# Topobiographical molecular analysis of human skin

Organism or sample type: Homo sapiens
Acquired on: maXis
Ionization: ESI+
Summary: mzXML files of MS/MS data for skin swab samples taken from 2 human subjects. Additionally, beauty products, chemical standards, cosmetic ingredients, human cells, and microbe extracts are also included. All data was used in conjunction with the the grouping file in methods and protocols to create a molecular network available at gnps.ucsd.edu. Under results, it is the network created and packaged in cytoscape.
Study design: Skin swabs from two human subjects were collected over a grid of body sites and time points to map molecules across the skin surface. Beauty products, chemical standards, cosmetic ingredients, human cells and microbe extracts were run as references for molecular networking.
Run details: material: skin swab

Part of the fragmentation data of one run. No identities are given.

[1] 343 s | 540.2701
strong (>30%): 177.0905 377.1944 201.1109
medium (5-30%): 105.0327 401.2141 378.1969 111.0436 505.2404 202.1136 395.2086 523.2521 178.0937
weak (<5%): 101.0594 402.2199 329.1591 379.2022 123.0428 106.0360 323.1536 396.2073 129.0541 195.0999

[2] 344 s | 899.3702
strong (>30%): 277.1917 278.1991 117.0703 539.2633 895.4410 337.2166 183.1188 475.2219 187.1102 719.3306 167.0872 193.0971 208.1258 145.1030 338.2199 896.4548 166.0795 95.0859 236.1663 143.0822 819.3818 144.9169 168.0946 197.1339 479.2404 586.2987 660.2781 660.3172

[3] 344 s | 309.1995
strong (>30%): 193.1219
medium (5-30%): 194.1262 291.1987 123.0440
weak (<5%): 293.2103 123.0784 265.2118 180.1260 307.2668 289.1581 213.1681 218.9749 208.1386 294.2135 105.0714 109.0642 154.0976 170.0124 110.9737 132.9495 179.1082 243.1622 249.1836 261.1483 133.1031 135.0807 147.1200 149.0975

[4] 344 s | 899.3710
strong (>30%): 599.2778 337.2119 479.2448 221.1268 197.1329 181.0986 193.1008 600.2839 895.4317 96.0865 896.4272 123.1247 129.0704 315.1087 187.1359 247.1373 458.2676 97.1006 719.3172 93.0722 155.0833 157.1044 171.1183 209.1294 529.3676 591.3258 109.1009 191.1058

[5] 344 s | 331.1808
strong (>30%): 149.0586
medium (5-30%): 105.0329 150.0633
weak (<5%): 313.2805 106.0378 237.2185 295.1082 258.2743 125.0560 191.1058 119.0491 296.0311 132.9953 158.1218 293.2463 294.1663 329.0844 133.1008 171.0275 143.0680 213.1333 238.2301 255.2332 260.2302 297.2638 109.1030 121.0991 147.1079

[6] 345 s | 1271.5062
strong (>30%): 1151.4827 1031.4532 1212.5198 1211.5187 1152.4840 971.4282 1267.5819 1153.5027 972.4296 589.3140 195.1197 973.4194 911.3969 1091.4613
medium (5-30%): 1213.5193 205.0989 209.1322 231.1126 1093.4749 1092.4620 1266.5785 1032.4586 259.1505 792.3509 219.1155 141.0987 269.1346 677.3834

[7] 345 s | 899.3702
strong (>30%): 277.1893 197.1277 265.1469 896.4588 480.2387 539.2615 239.1294 479.2479 897.3619 139.0352 139.0750 738.1714 133.1020 157.0999 875.2914 897.5032 93.0706 341.2079 459.1848 589.3695 145.0973 151.0770 161.1386 183.1162 193.1064 779.3483 84.9139 142.0757

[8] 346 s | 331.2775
strong (>30%): 149.0596
medium (5-30%): 105.0332 150.0637 279.2244
weak (<5%): 141.1294 329.1963 259.2114 249.2233 110.1000 163.0700 105.0544 109.0657 312.1969 145.0965 311.2246 125.0960 163.1106 193.1976 268.2971 328.7022 122.0000 233.1391 313.2748 130.9967 156.1132 293.1986 315.2019 325.1613

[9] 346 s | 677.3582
strong (>30%): 365.1347 337.1023
medium (5-30%): 366.1344 675.4414 367.1375 265.1443 516.3098 163.0725 491.3129 515.3174 338.1024 645.4300 639.3355 452.3048 295.1458 333.1951 105.0312 164.0998 517.2562 527.2427 658.4513 128.0822 207.1703 256.1412 191.1485 337.2567 426.2023 431.2906

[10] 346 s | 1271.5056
strong (>30%): 1151.4923 1031.4486 1091.4642 1152.5002 1211.5116 1268.5808 1092.4662 117.0692 1093.4719 1212.5046 1153.5027 1266.5870 911.4016
medium (5-30%): 197.1324 1267.5657 283.1499 971.4220 273.1538 229.1204 389.2091 329.1818 1033.4368 649.3505 851.3712 1154.4622 173.1427 185.1396 377.2161

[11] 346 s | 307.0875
strong (>30%): 291.1934 163.0743
medium (5-30%): 292.1987 165.0888 245.1898 105.0326 153.0911 193.1176 263.2008 171.1025 164.0790 175.1139 106.0368 135.0806 153.0292 241.1211 109.1009 177.1300 107.0848 181.1253 181.0905
weak (<5%): 125.0950 251.0459 251.0974 112.0760 273.1850 195.1396 167.1085

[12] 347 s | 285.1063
strong (>30%): 163.0744 105.0330
medium (5-30%): 251.1989 164.0795 217.1980 106.0381
weak (<5%): 216.0865 141.1278 165.1649 105.0075 215.2038 97.0653 135.0784 153.0505 230.9857 243.2272 99.0795 151.1185 211.1438 227.2091 283.1382 149.1307 205.1861 211.1121 265.1830 91.0522 150.0631 163.1436

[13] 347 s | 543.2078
strong (>30%): 261.1085
medium (5-30%): 262.1096 385.2162 541.1948 525.4044 524.3567 411.1750 527.3658 277.1765 507.4972 541.3515 143.1060 156.1057 339.2325 377.2065 398.2247 465.2996 245.1410 273.1054 285.1154 498.4853 330.2358 390.2115 404.0703 119.0858 152.0339 213.1141 246.9248

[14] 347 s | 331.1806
strong (>30%): 149.0590
medium (5-30%): 150.0607 105.0330 329.0847 93.0664 252.0497 171.0977 181.1056
weak (<5%): 106.0376 119.0838 293.1476 104.9932 121.1035 155.0815 176.9911 259.0407 293.1986 105.0727 123.1181 137.0961 148.9341 165.1625 259.1632 155.1060 228.0730 95.0854 166.9980 291.1765

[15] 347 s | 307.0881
strong (>30%): 307.0926 163.0751 291.1942
medium (5-30%): 164.0771 105.0320 245.1891 292.2000 153.0914 165.0906
weak (<5%): 179.1065 263.2012 273.1854 201.1254 177.1274 109.1027 189.1713 187.1467 135.0761 142.0662 235.1103 107.0527 171.0993 287.1164 304.3081 123.0453 150.1278 151.1136 243.1869

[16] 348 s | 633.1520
strong (>30%): 307.0937 349.0586
medium (5-30%): 308.0967 350.0620
weak (<5%): 163.0756 367.0691 309.0994 105.0329

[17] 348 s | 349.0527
strong (>30%): 307.0937 308.0992
medium (5-30%): 105.0313 163.0718 153.0358 169.0546 237.2185 333.3031 197.1220 229.1672 152.0633 157.1034 329.2250 134.0958 244.0869 94.0645 98.0649 276.2026 331.0493 203.1890 233.1451 251.1636 297.0821 149.0603 151.0946 302.2515 183.0973 287.9592

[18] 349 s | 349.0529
strong (>30%): 307.0937 151.0969 308.1012
medium (5-30%): 329.0773 155.1113 163.0761 154.0681 191.0426 248.9786 311.2246 327.0678 105.0341 266.9798 289.2123 330.0951 125.0582 213.0927 287.9323 113.9741 235.1287 287.8986

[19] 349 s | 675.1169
strong (>30%): 349.0585 365.1316
medium (5-30%): 350.0626 337.1024 328.0785 329.0823 367.0678 639.4381 657.3646 639.4052 327.0770 621.4031 351.2110 673.3976 355.2760 195.0994 368.0688 270.1663 439.3504 578.2537 655.4241 277.1618 315.2050 637.3514 639.4223
weak (<5%): 243.8044 349.8705 150.0646

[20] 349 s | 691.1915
strong (>30%): 365.1355
medium (5-30%): 366.1353 367.1472 365.2685 253.1431 483.2494 151.1112 141.0680 499.7115 331.2122 276.1664 313.1743 379.2848 616.3506 688.4177 121.1007 447.1862 529.8024 672.4133
weak (<5%): 82.1106 225.1593 298.1421 470.2029 161.1336 469.7122 499.2213 535.1609 202.1305

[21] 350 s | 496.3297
strong (>30%): 184.0720 104.1066 124.9991 478.3282
medium (5-30%): 166.0627 98.9819 185.0746 261.1022
weak (<5%): 258.1140 443.3085 477.3524 104.1414 131.0975 173.1322 367.7043 177.0872 255.1303 461.2861 482.0727 337.1032 348.1011 474.0655 204.1480 273.1318 296.1098 313.2777 363.2005 163.0166

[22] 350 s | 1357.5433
strong (>30%): 1237.5118 1297.5403 1238.5463 1298.5503 1177.5057 997.4453 1117.5149 1355.6152 1178.5137 1299.5500 197.1360 207.1116 1355.5510 1353.6423 1353.5873 1354.6235 261.1611 615.3363
medium (5-30%): 877.3917 221.1223 263.1376 1057.4558 1117.4630 1297.6779 1118.4688 95.0505 795.4177 336.1950

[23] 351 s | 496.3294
strong (>30%): 184.0727 104.1064 125.0008
medium (5-30%): 478.3272 166.0667 258.1099 177.0864 98.9830 162.9659 135.1154 207.0949 219.1367 279.2077 321.2474 435.2693 479.3280 183.0758 119.0860 177.1102 231.1217 311.2104 345.2151 401.7477 460.4850 121.0969 161.1335 191.1470 205.1548

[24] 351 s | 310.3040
strong (>30%): 310.3075
medium (5-30%): 292.3012 291.1922 153.0302 275.1991 98.9835 110.0979 99.0339 197.1443 131.0854 150.9816 187.0951 287.1399 139.0761 179.0310 109.0365 156.1156 175.1524 241.1110 149.1283 280.3017 303.1855 108.0878 126.9686 246.2005 294.2515 96.0864 152.0977

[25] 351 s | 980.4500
strong (>30%): 903.4236 904.4231 663.3351 207.1129 193.1003 128.0629 197.1315 155.0838 147.0789 303.2110 169.0995 603.3056 206.1058 745.3535 171.1116 262.1660 626.2957 117.0726 543.2878 625.2992 133.1001 441.2776 221.1314 589.0942 95.0873 289.1750
medium (5-30%): 121.0969 283.2017

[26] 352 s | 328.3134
strong (>30%): 310.3095
medium (5-30%): 311.3125 149.0562 285.2773 292.2999 280.2968
weak (<5%): 123.1182 293.2100 267.2627 239.2400 286.2863 287.1569 121.0984 303.2898 237.2309 127.1524 243.7299 289.2495 151.1405 153.1244 253.1242 293.2862 137.1358 177.1314 239.1455 260.0892 266.2594 175.0130

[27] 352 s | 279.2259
strong (>30%): 123.1172 137.1293 109.1003 149.1315 173.1302 147.1162 187.1442 191.1410 277.2057 96.0897 261.2201 195.1390 223.1702 165.1611 95.0855 135.1149
medium (5-30%): 151.1483 145.1005 107.0815 131.0832 219.2086 238.1872 245.1878 139.1102 243.2130 165.0946 127.0762 245.1598

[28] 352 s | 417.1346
strong (>30%): 253.1414 273.0201 317.1697 102.0501 237.1084 221.1588 261.1419 415.2852 227.1253 299.1557 137.1358 121.0948 171.1160 271.1574 292.1648 309.1412 384.7249 109.1051 191.0756 113.0992 138.0944 158.1168 163.0776 237.2155 282.0187 283.1450 353.1880 143.0728

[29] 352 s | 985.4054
strong (>30%): 133.1008 303.2063 565.2707 141.0680 222.1283 105.0682 904.4358 364.2268 247.1473 575.3123 625.2946 805.3538 191.0839 193.0992 221.1279 185.1280 248.1260 758.1780 982.6157 183.1220 637.2031 163.1005 566.2702 673.4681 501.1596 678.7359 806.3587 121.0642

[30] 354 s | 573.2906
strong (>30%): 313.2729 365.1352
medium (5-30%): 314.2749 337.1064 555.2903 366.1373 537.2792 335.0807 98.9826 571.3406 393.2365 402.6610 139.0751 429.7478 557.3903 225.0805 310.2854 143.0705 163.0724 228.1572 283.1852 556.2826 97.0654 173.1192 367.1423 383.2779
weak (<5%): 310.1663 337.2102

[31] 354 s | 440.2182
strong (>30%): 177.0907
medium (5-30%): 105.0328 178.0947 301.1614 310.1558 109.0636 211.1671 272.1471 119.0904 159.1661 214.0865 319.2197 190.1369 415.2167 177.1606 295.1186 403.2756 414.6699 268.1441 326.2917 342.2501 398.1853 407.2420 97.0634 141.9526 163.1462 303.1753 377.1945

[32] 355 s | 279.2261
strong (>30%): 137.1322 95.0847 223.1646 109.1006 181.1203 123.1162 209.1531 187.1478 261.2210 151.1446 195.1371 173.1321 262.2221 96.0885 119.0868 237.1862
medium (5-30%): 177.1570 107.0850 131.0809 149.1327 174.1383 209.0662 139.1173 191.1389 135.1164 145.1051 165.1612 196.1380

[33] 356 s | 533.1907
strong (>30%): 362.1270
medium (5-30%): 503.1355 105.0332 363.1310 163.0744 504.1413 364.1273
weak (<5%): 531.3612 355.2866 399.1096 381.0959 497.3361 521.1447 341.0650 357.2213 106.0361 476.3107 531.2536 337.2621 107.0854 507.1443 291.1530 365.1320 356.2836 278.0795 512.2090 113.0971 123.1138

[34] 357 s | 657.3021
strong (>30%): 365.1345 623.4321
medium (5-30%): 366.1388 624.4335 315.1656 211.1093 642.4463 367.1422 641.4331 597.4156 439.2796 174.1027 195.1131 318.2365 471.3338 293.1920 605.4249 133.0973 467.3118 625.4385 435.3299 121.0620 317.1710 655.4412 185.1336 204.0487 107.0849 251.1543

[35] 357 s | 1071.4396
strong (>30%): 711.3412 891.3872 712.3402 251.1755 167.0812 389.2492 591.2919 952.4197 1067.4883 951.4177 211.1469 247.1446 249.1625 329.2252 892.4150 893.4027 236.1481 252.1814 831.3839 1068.5061 219.1177 145.0991 1066.4929 223.1472 699.4465 771.3470 1069.6244 206.1015

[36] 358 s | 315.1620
strong (>30%): 149.0587 105.0336
medium (5-30%): 150.0641 106.0369 279.2302 280.2286 313.2143 155.1081 106.0901 137.1366 151.0623 160.0728 297.2022 249.2139 148.9221 137.0962 149.0938 161.0882 266.1910 159.0181 153.0875 225.0715 237.2217 313.1732
weak (<5%): 111.0513 131.0900 282.2758 175.0133

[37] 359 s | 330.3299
strong (>30%): 149.0592
medium (5-30%): 330.3348 312.3263 150.0615 105.0328 294.3101
weak (<5%): 295.2244 282.3179 313.1880 296.2610 95.0835 313.3246 157.0810 286.1336 123.1159 191.1443 115.0549 151.0990 178.9938 233.2236 269.2031 97.1065 111.1162 129.0584 139.1430 159.1169 171.0042 194.1965

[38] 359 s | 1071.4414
strong (>30%): 195.1146 651.3121 891.4026 711.3373 141.0692 329.2237 173.1322 107.0465 105.0701 389.2475 252.1824 449.2720 1067.6672 699.4224 1067.5061 509.2781 773.3369 91.0547 617.3160 790.3514 831.3786 951.4262 1069.4591 1069.5153 133.1031 167.0858 299.1591 525.2952

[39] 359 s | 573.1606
strong (>30%): 261.1086 337.1034 365.1358
medium (5-30%): 194.0820 233.0829 383.2487 227.0623 338.0998 209.1524 342.0986 554.3405 173.9992 228.1331 157.1009 243.1494 107.0918 542.3279 105.0340 221.1384 334.1757 518.8038 525.3544 560.2053 93.0722 133.0851 150.0629 166.0181 205.1549

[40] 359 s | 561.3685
strong (>30%): 233.1888 553.3704 552.8666 267.1570 261.1117 294.2141 384.3019 309.2216 558.3328 525.3790 555.3442 524.3638 518.5050 227.1273 559.3574 177.0904 321.2440 525.3018 199.1538 262.1140 530.8553 545.3799 355.2098 221.1338 121.0661 133.0854 281.1746 535.2850

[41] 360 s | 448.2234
strong (>30%): 163.0744 149.0582 105.0326
medium (5-30%): 164.0777 150.0637 105.0707 251.1258 431.2067 304.0567 243.1591 138.1294 150.1254 295.0687 328.1546 331.7117 415.3016 106.0356 133.0871 279.1380 411.2317 128.0642 225.9672 279.2044 319.1663 400.3879 421.1484 265.0115 277.2101

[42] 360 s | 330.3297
strong (>30%): 149.0589 330.3328 312.3274
medium (5-30%): 105.0327 313.3253 177.0891 150.0630 282.3182 277.2129 109.0968 287.1501 283.1751 171.1004 313.1898 136.1226 293.2463 135.1177 312.1583
weak (<5%): 119.0838 163.0725 261.1098 265.9153 295.3030 209.1495 306.8976 105.0666 123.1115 131.0058

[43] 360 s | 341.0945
strong (>30%): 163.0744 105.0329
medium (5-30%): 149.0607 164.0798 106.0374 251.2015 243.1746 301.1776 213.1391 298.2746 320.9483 292.1172
weak (<5%): 125.0938 135.0854 149.1283 207.1016 295.0741 325.2402 167.1112 171.0328 276.2193 284.2333 295.1083 323.2176 111.1225 163.1208 302.1341 309.2076

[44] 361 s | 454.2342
strong (>30%): 177.0907
medium (5-30%): 115.0747 315.1781 105.0336 377.1954 178.0947
weak (<5%): 316.1814 437.2159 123.0440 133.0855 379.1992

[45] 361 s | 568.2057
strong (>30%): 149.0592 193.0854 341.1006 105.0328
medium (5-30%): 194.0936 342.1021 150.0645 106.0348 312.2425 551.2067 107.0383 384.1752 195.1007 239.1147 449.1390 566.4359 116.0658 175.1524 393.2327 233.0632 277.2227 449.2191 114.1017 132.0958 169.1167 219.1161 301.0947 428.2405

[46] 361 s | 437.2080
strong (>30%): 177.0905 105.0329
medium (5-30%): 315.1817 115.0743 178.0941 377.1945 316.1812 434.2504 304.1556
weak (<5%): 106.0382 123.0395 161.1032 175.1103 230.1887 210.9533 369.1850 267.1747 362.1214 415.7028 375.1877 434.7616 98.9766 125.0960 228.0971 101.0623 116.0803 189.1430 226.0777

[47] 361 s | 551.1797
strong (>30%): 149.0596 193.0858 105.0325 150.0625
medium (5-30%): 163.0758 337.0997 194.0910 549.3012 164.0769 151.0745 191.0453 548.3709 121.1057 224.1805 453.2227 95.0505 227.1259 253.0766 277.2180 531.3409 549.3550 177.1340 227.1911 492.2665 201.1226 245.0601 369.3034 125.0604

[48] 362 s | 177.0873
strong (>30%): 177.0904 105.0333
medium (5-30%): 123.0434 106.0367
weak (<5%): 124.0452

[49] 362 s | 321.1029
strong (>30%): 263.2351 177.0932 283.0345 211.1706 233.1633 219.0160 193.1533 162.1344 183.1215 260.2141 187.1141 221.2283 281.2545 105.0666 193.1257 245.3060 275.1826 277.2080 305.1411 225.1848
medium (5-30%): 226.1913 285.2631 305.2279 105.0309 245.2283

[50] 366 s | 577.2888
strong (>30%): 177.0906
medium (5-30%): 178.0943 105.0335 377.1940 123.0436 111.0417 201.1109
weak (<5%): 101.0591 559.3494 237.2095 129.0516 365.1888 367.1672 575.3300 124.0487 137.1009 106.0348 148.0911 378.2014 179.0152 209.1553 255.1569 159.0808 203.1183 289.1786 367.1405 114.1015 132.1187

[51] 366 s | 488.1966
strong (>30%): 317.1323
medium (5-30%): 457.1737 275.0796 105.0338 318.1330 177.0897 257.0676 458.1752 385.1155
weak (<5%): 281.1043 123.0434 293.0880 226.0835 319.1312 273.1664 178.0935 379.1028 229.0902
